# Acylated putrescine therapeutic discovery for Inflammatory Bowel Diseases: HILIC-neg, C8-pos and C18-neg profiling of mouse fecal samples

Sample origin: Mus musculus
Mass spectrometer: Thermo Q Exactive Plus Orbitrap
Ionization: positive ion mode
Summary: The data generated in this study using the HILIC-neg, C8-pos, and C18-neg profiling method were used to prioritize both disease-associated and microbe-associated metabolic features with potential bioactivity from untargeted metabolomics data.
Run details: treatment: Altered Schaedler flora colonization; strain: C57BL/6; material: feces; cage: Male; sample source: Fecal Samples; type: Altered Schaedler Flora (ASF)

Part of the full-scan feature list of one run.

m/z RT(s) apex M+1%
319.311 386 3.0e5 28
590.428 386 3.7e5 -
613.387 386 4.7e5 44
585.432 386 3.3e5 -
605.104 386 3.2e5 29
810.496 387 5.2e5 49
349.242 387 3.2e5 29
417.229 387 2.9e5 26
467.329 387 3.1e5 29
664.437 387 3.5e5 52
536.408 388 3.0e5 -
605.438 388 3.2e5 -
474.431 388 3.0e5 36
703.173 388 2.3e5 -
719.636 388 2.3e5 -
788.689 389 9.8e5 62
934.747 389 7.0e5 66
688.498 389 3.4e5 86
644.471 389 4.3e5 -
690.601 389 3.5e5 -
538.424 389 3.2e5 35
673.822 389 3.0e5 114
447.403 389 2.5e5 -
398.374 389 7.5e5 -
355.368 389 3.2e5 -
553.431 389 2.6e5 -
718.632 390 5.5e5 -
468.478 390 3.4e5 30
557.457 390 3.2e5 40
766.707 390 2.8e5 -
388.378 390 2.8e5 -
446.400 390 8.0e5 -
393.334 390 6.3e5 -
674.491 390 2.6e5 -
723.601 390 1.1e6 51
496.377 390 9.4e5 34
621.630 390 7.4e5 41
775.077 390 3.2e5 58
752.563 390 8.2e5 94
759.672 390 7.0e5 51
